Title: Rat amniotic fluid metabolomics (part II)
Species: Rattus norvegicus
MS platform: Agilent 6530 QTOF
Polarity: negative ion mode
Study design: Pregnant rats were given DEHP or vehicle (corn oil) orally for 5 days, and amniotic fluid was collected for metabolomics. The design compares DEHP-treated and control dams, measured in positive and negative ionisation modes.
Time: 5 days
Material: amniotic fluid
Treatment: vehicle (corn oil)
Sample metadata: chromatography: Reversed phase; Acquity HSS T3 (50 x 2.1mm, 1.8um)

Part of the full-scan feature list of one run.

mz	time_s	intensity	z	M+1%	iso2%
728.246	1335	1.1e3	1	39	-
599.301	1335	1.1e3	-	-	-
215.033	1335	1.1e3	-	-	-
688.260	1335	1.1e3	-	-	-
796.230	1335	8.4e2	-	-	-
541.535	1336	1.9e3	-	-	-
666.277	1336	1.5e3	-	-	-
115.955	1336	1.4e3	-	-	-
744.292	1336	1.4e3	-	-	-
947.609	1336	1.4e3	-	-	-
520.265	1336	1.3e3	-	-	-
269.840	1336	1.1e3	-	-	-
225.060	1336	9.4e2	-	-	-
680.245	1336	8.6e2	1	60	-
504.143	1336	1.6e3	1	27	-
492.113	1336	1.2e3	-	-	-
488.158	1336	1.1e3	-	-	-
101.024	1337	2.4e3	-	-	-
494.107	1337	1.4e3	-	-	-
295.227	1337	1.3e3	-	-	-
450.270	1337	1.3e3	-	-	-
506.127	1337	9.9e2	-	-	-
384.258	1337	8.2e2	-	-	-
313.271	1338	2.8e3	-	-	-
502.292	1338	2.4e3	1	33	-
260.910	1338	1.2e3	-	-	-
580.315	1338	9.4e2	-	-	-
349.238	1338	8.9e2	-	-	-
488.245	1338	1.9e3	-	-	-
342.265	1338	1.1e3	-	-	-
238.931	1338	8.5e2	-	-	-
345.244	1339	2.9e3	-	-	-
155.002	1339	1.1e3	-	-	-
328.896	1339	1.1e3	-	-	-
200.858	1339	8.9e2	-	-	-
182.899	1339	8.1e2	-	-	-
284.877	1339	1.1e3	-	-	-
614.347	1340	2.1e3	1	30	-
440.887	1340	1.5e3	-	-	-
230.879	1340	8.1e2	-	-	-
279.164	1340	2.4e3	-	-	-
248.962	1340	2.1e3	-	-	-
508.876	1341	1.1e3	-	-	-
215.871	1341	8.8e2	-	-	-
121.905	1341	1.7e3	-	-	-
516.155	1342	1.7e3	1	34	63
528.308	1343	3.1e3	-	-	-
696.306	1343	2.0e3	1	37	-
638.278	1343	1.8e3	1	54	-
702.322	1343	1.4e3	-	-	-
504.146	1343	1.4e3	-	-	-
764.292	1343	1.3e3	-	-	-
421.200	1343	1.1e3	-	-	-
483.246	1343	1.1e3	-	-	-
269.840	1343	9.3e2	-	-	-
506.327	1343	8.5e2	-	-	-
490.156	1343	8.2e2	-	-	-
624.307	1343	2.0e3	1	31	51
652.295	1343	1.7e3	1	50	-
546.280	1343	1.6e3	-	-	-
504.151	1343	1.3e3	-	-	-
506.132	1343	1.1e3	-	-	-
153.867	1343	9.5e2	-	-	-
512.194	1343	8.9e2	-	-	-
182.899	1344	9.1e2	-	-	-
301.221	1345	1.1e3	-	-	-
449.323	1345	8.2e2	-	-	-
309.184	1345	1.8e3	-	-	-
543.462	1345	9.0e2	-	-	-
307.204	1346	2.4e3	-	-	-
407.203	1346	1.5e3	-	-	-
469.170	1346	1.0e3	-	-	-
623.094	1346	9.9e2	-	-	-
603.503	1346	8.6e2	-	-	-
557.337	1346	2.9e3	-	-	-
607.350	1346	2.5e3	-	-	-
347.122	1346	2.4e3	-	-	-
355.073	1346	2.2e3	-	-	-
538.332	1346	2.1e3	-	-	-
198.931	1346	1.8e3	-	-	-
337.206	1346	1.8e3	-	-	-
357.072	1346	1.5e3	-	-	-
583.374	1346	1.5e3	-	-	-
561.122	1346	1.5e3	-	-	-
414.136	1346	1.4e3	-	-	-
487.121	1346	1.4e3	-	-	-
547.311	1346	1.3e3	-	-	-
721.563	1346	1.0e3	-	-	-
743.326	1346	9.1e2	-	-	-
549.305	1346	8.9e2	-	-	-
739.537	1346	8.1e2	-	-	-
365.105	1347	3.6e3	-	-	-
477.393	1347	3.5e3	-	-	-
367.103	1347	3.1e3	1	24	-
493.135	1347	2.6e3	1	30	-
582.359	1347	1.9e3	-	-	-
355.077	1347	1.7e3	-	-	-
431.175	1347	1.6e3	-	-	-
559.331	1347	1.5e3	-	-	-
287.157	1347	1.5e3	-	-	-
455.409	1347	1.5e3	-	-	-
381.136	1347	1.5e3	-	-	-
377.444	1347	1.4e3	-	-	-
379.154	1347	1.4e3	-	-	-
415.125	1347	1.3e3	-	-	-
675.338	1347	1.3e3	-	-	-
353.145	1347	1.2e3	-	-	-
524.335	1347	1.1e3	-	-	-
391.465	1347	1.1e3	-	-	-
483.108	1347	9.4e2	-	-	-
349.125	1347	9.0e2	-	-	-
616.361	1347	2.0e3	-	-	-
555.106	1347	1.1e3	-	-	-
443.242	1347	1.0e3	-	-	-
488.154	1347	9.4e2	-	-	-
349.243	1347	9.3e2	-	-	-
138.895	1347	8.4e2	-	-	-
597.090	1347	8.4e2	-	-	-
341.266	1348	1.1e3	-	-	-
423.277	1348	1.1e3	-	-	-
554.346	1348	1.2e3	-	-	-
836.536	1348	9.0e2	-	-	-
395.247	1349	1.3e3	-	-	-
230.873	1350	1.0e3	-	-	-
494.113	1350	1.0e3	-	-	-
205.840	1350	9.9e2	-	-	-
328.897	1350	8.3e2	-	-	-
102.943	1350	3.2e3	-	-	-
275.171	1350	1.0e3	-	-	-
488.162	1350	9.5e2	-	-	-
353.206	1350	9.3e2	-	-	-
339.220	1350	9.3e2	-	-	-
377.138	1350	8.7e2	-	-	-
260.908	1351	1.1e3	-	-	-
516.323	1351	1.0e3	-	-	-
345.206	1351	9.9e2	-	-	-
347.260	1351	2.2e3	-	-	-
516.155	1351	1.7e3	1	41	62
864.566	1351	9.9e2	-	-	-
218.958	1351	8.4e2	-	-	-
953.538	1352	2.7e3	-	-	-
664.421	1352	1.1e3	-	-	-
365.241	1352	9.5e2	-	-	-
284.929	1352	9.5e2	-	-	-
943.508	1352	8.1e2	-	-	-
248.963	1352	2.2e3	-	-	-
835.535	1352	1.8e3	-	-	-
309.180	1352	8.3e2	-	-	-
497.252	1353	2.2e3	1	44	-
363.247	1353	1.1e3	-	-	-
583.197	1353	1.1e3	1	48	-
474.209	1353	8.2e2	-	-	-
383.174	1354	2.9e3	1	20	-
585.492	1354	1.9e3	1	38	-
599.505	1354	1.9e3	1	48	-
353.143	1354	1.7e3	-	-	-
379.159	1354	1.6e3	-	-	-
401.149	1354	1.6e3	-	-	-
451.165	1354	1.6e3	-	-	-
372.117	1354	1.3e3	-	-	-
558.332	1354	1.1e3	-	-	-
446.219	1354	8.2e2	-	-	-
321.205	1354	3.2e3	1	20	-
382.146	1354	1.6e3	-	-	-
149.918	1354	1.1e3	-	-	-
506.132	1354	8.3e2	-	-	-
863.561	1355	2.7e3	-	-	-
353.200	1355	1.6e3	-	-	-
726.452	1355	1.5e3	1	39	-
148.935	1355	1.0e3	-	-	-
492.117	1355	9.7e2	-	-	-
102.943	1356	3.0e3	-	-	-
552.367	1356	2.9e3	1	32	-
371.174	1356	2.0e3	-	-	-
287.222	1356	1.7e3	-	-	-
375.273	1356	1.7e3	-	-	-
394.292	1356	1.0e3	-	-	-
172.871	1356	8.5e2	-	-	-
365.245	1356	2.4e3	1	30	-
507.146	1356	1.1e3	-	-	-
642.375	1356	1.0e3	-	-	-
446.905	1356	1.0e3	-	-	-
505.351	1356	8.6e2	-	-	-
275.169	1357	1.3e3	-	-	-
455.254	1357	1.0e3	-	-	-
184.910	1357	8.2e2	-	-	-
455.248	1357	1.5e3	1	37	-
518.153	1357	1.1e3	-	-	-
231.929	1357	1.0e3	-	-	-
194.924	1357	8.1e2	-	-	-
285.242	1358	1.2e3	-	-	-
138.894	1358	1.1e3	-	-	-
512.199	1358	9.1e2	-	-	-
413.263	1358	1.3e3	-	-	-
179.056	1358	1.2e3	-	-	-
494.106	1358	1.1e3	-	-	-
384.934	1358	8.2e2	-	-	-
309.204	1359	2.9e3	-	-	-
389.150	1359	1.8e3	-	-	-
370.146	1359	1.7e3	-	-	-
341.269	1359	1.7e3	-	-	-
698.325	1359	1.5e3	-	-	-
654.311	1359	1.3e3	-	-	-
414.174	1359	1.3e3	-	-	-
626.324	1359	1.3e3	-	-	-
215.033	1359	1.3e3	-	-	-
548.297	1359	1.3e3	-	-	-
353.208	1359	1.2e3	-	-	-
491.360	1359	1.2e3	-	-	-
704.341	1359	1.1e3	-	-	-
360.116	1359	1.0e3	-	-	-
391.144	1359	1.0e3	-	-	-
804.421	1359	9.1e2	-	-	-
182.899	1359	9.0e2	-	-	-
587.507	1359	3.0e3	1	41	-
573.491	1359	1.9e3	-	-	-
341.142	1359	1.8e3	-	-	-
640.294	1359	1.2e3	-	-	-
574.495	1359	1.2e3	-	-	-
498.188	1359	1.1e3	-	-	-
381.119	1359	1.1e3	-	-	-
469.267	1359	1.0e3	-	-	-
481.173	1360	2.8e3	-	-	-
469.142	1360	1.0e3	-	-	-
450.166	1360	8.4e2	-	-	-
299.257	1360	3.5e3	1	25	-
782.423	1360	3.4e3	-	-	-
655.469	1360	2.6e3	-	-	-
739.418	1360	2.5e3	1	49	-
455.109	1360	2.5e3	-	-	-
757.403	1360	2.3e3	-	-	-
593.164	1360	2.1e3	1	36	-
490.161	1360	2.0e3	-	-	-
747.375	1360	1.9e3	-	-	-
482.171	1360	1.8e3	-	-	-
526.182	1360	1.8e3	-	-	-
745.441	1360	1.8e3	1	43	-
531.195	1360	1.6e3	-	-	-
440.316	1360	1.5e3	-	-	-
749.373	1360	1.4e3	-	-	-
807.411	1360	1.3e3	1	74	-
473.162	1360	1.2e3	-	-	-
543.148	1360	1.2e3	1	55	-
655.134	1360	1.1e3	-	-	-
561.118	1360	1.1e3	-	-	-
521.164	1360	8.1e2	-	-	-
501.184	1361	3.0e3	-	-	-
453.175	1361	2.6e3	1	27	-
758.416	1361	2.3e3	-	-	-
715.420	1361	1.6e3	-	-	-
587.145	1361	1.2e3	-	-	-
569.160	1361	1.0e3	-	-	-
723.370	1361	1.0e3	-	-	-
721.438	1361	8.7e2	-	-	-
449.321	1361	8.3e2	-	-	-
476.180	1361	2.5e3	-	-	-
451.164	1361	2.3e3	-	-	-
432.168	1361	1.9e3	-	-	-
735.416	1361	1.7e3	1	55	-
709.400	1361	1.2e3	-	-	-
629.455	1362	2.5e3	1	54	-
401.291	1362	2.3e3	-	-	-
441.138	1362	2.2e3	-	-	-
422.134	1362	1.6e3	-	-	-
431.189	1362	1.5e3	-	-	-
710.415	1362	1.4e3	-	-	-
691.422	1362	1.1e3	-	-	-
471.157	1362	9.3e2	-	-	-
491.164	1362	8.8e2	-	-	-
687.412	1362	8.2e2	-	-	-
477.180	1362	3.6e3	1	30	-
337.193	1362	2.8e3	-	-	-
417.135	1362	2.7e3	-	-	-
452.185	1362	2.5e3	-	-	-
315.211	1362	2.4e3	-	-	-
415.212	1362	1.9e3	-	-	-
408.161	1362	1.9e3	-	-	-
545.165	1362	1.8e3	-	-	-
711.415	1362	1.6e3	-	-	-
398.135	1362	1.5e3	-	-	-
419.319	1362	1.3e3	-	-	-
605.454	1362	1.3e3	-	-	-
607.132	1362	9.1e2	-	-	-
431.315	1363	3.6e3	1	30	-
613.155	1363	1.0e3	-	-	-
492.123	1363	9.1e2	-	-	-
311.324	1363	8.4e2	-	-	-
182.900	1364	1.1e3	-	-	-
115.955	1364	9.3e2	-	-	-
502.165	1364	2.0e3	-	-	-
378.921	1364	1.5e3	-	-	-
506.135	1364	9.0e2	-	-	-
433.334	1365	2.1e3	1	42	-
802.423	1365	1.1e3	-	-	-
494.109	1365	1.0e3	-	-	-
121.905	1365	9.4e2	-	-	-
115.953	1365	9.2e2	-	-	-
954.542	1365	1.5e3	1	46	-
171.138	1365	1.2e3	-	-	-
864.564	1365	1.1e3	-	-	-
128.880	1365	9.9e2	-	-	-
353.201	1365	9.3e2	-	-	-
173.956	1366	1.4e3	-	-	-
492.114	1366	9.8e2	-	-	-
929.539	1366	9.6e2	-	-	-
138.895	1366	2.3e3	-	-	-
192.928	1366	2.2e3	-	-	-
471.160	1366	1.3e3	-	-	-
488.160	1366	1.2e3	-	-	-
508.877	1366	1.1e3	-	-	-
165.895	1366	9.4e2	-	-	-
260.907	1366	8.6e2	-	-	-
464.314	1367	3.5e3	-	-	-
504.155	1367	1.3e3	-	-	-
465.324	1367	1.2e3	-	-	-
316.947	1367	8.8e2	-	-	-
162.931	1367	8.5e2	-	-	-
194.922	1367	8.1e2	-	-	-
398.233	1367	2.3e3	-	-	-
518.155	1367	1.4e3	-	-	-
474.209	1367	1.1e3	-	-	-
149.918	1367	9.7e2	-	-	-
226.977	1367	8.6e2	-	-	-
184.904	1368	1.1e3	-	-	-
483.298	1368	8.2e2	-	-	-
371.237	1368	2.5e3	-	-	-
446.210	1368	1.5e3	-	-	-
445.329	1368	1.3e3	-	-	-
172.870	1368	9.0e2	-	-	-
731.399	1369	2.8e3	1	44	-
614.401	1369	2.3e3	-	-	-
848.654	1369	1.1e3	1	73	-
460.210	1369	9.5e2	-	-	-
200.860	1369	8.5e2	-	-	-
684.442	1370	3.4e3	1	53	23
291.210	1370	3.3e3	1	21	-
511.474	1370	3.1e3	1	44	-
409.167	1370	3.0e3	-	-	-
670.430	1370	2.7e3	-	-	-
611.395	1370	2.6e3	1	32	-
418.161	1370	2.6e3	1	33	39
941.635	1370	2.5e3	1	55	-
390.128	1370	2.2e3	-	-	-
412.126	1370	2.2e3	-	-	-
726.389	1370	2.2e3	1	66	60
811.677	1370	2.1e3	1	61	-
371.159	1370	2.1e3	-	-	-
383.166	1370	2.0e3	-	-	-
381.107	1370	1.8e3	-	-	-
879.663	1370	1.8e3	-	-	-
432.147	1370	1.8e3	-	-	-
585.394	1370	1.7e3	1	32	-
372.147	1370	1.7e3	-	-	-
681.382	1370	1.7e3	-	-	-
354.162	1370	1.6e3	-	-	-
256.378	1370	1.6e3	-	-	-
410.169	1370	1.5e3	-	-	-
616.400	1370	1.5e3	-	-	-
450.166	1370	1.4e3	-	-	-
591.415	1370	1.4e3	-	-	-
464.183	1370	1.2e3	-	-	-
188.903	1370	1.2e3	-	-	-
935.616	1370	1.2e3	1	60	-
514.137	1370	1.2e3	-	-	-
414.120	1370	1.1e3	-	-	-
424.151	1370	1.0e3	-	-	-
931.602	1370	9.9e2	1	51	-
659.395	1370	9.9e2	-	-	-
617.395	1370	9.0e2	-	-	-
392.128	1370	9.0e2	-	-	-
467.365	1370	8.6e2	-	-	-
452.169	1370	8.6e2	-	-	-
117.026	1370	8.1e2	-	-	-
669.429	1370	3.2e3	-	-	-
653.390	1370	2.2e3	1	44	45
652.399	1370	1.6e3	-	-	-
449.169	1370	1.1e3	-	-	-
737.416	1370	1.1e3	1	54	-
891.621	1370	1.1e3	-	-	-
451.164	1370	1.1e3	-	-	-
607.465	1370	9.6e2	-	-	-
724.429	1370	9.0e2	-	-	-
284.876	1370	8.8e2	-	-	-
679.385	1370	8.8e2	-	-	-
278.155	1370	8.6e2	-	-	-
605.367	1371	3.3e3	1	39	31
459.196	1371	2.9e3	-	-	-
242.176	1371	2.3e3	-	-	-
397.237	1371	2.1e3	-	-	-
725.388	1371	1.4e3	-	-	-
398.239	1371	9.3e2	-	-	-
517.154	1371	9.2e2	-	-	-
615.395	1371	3.5e3	-	-	-
442.166	1371	2.1e3	-	-	-
397.131	1371	1.8e3	-	-	-
515.147	1371	1.7e3	-	-	-
793.373	1371	1.1e3	-	-	-
699.343	1371	1.0e3	-	-	-
749.364	1371	9.0e2	-	-	-
800.404	1371	8.9e2	-	-	-
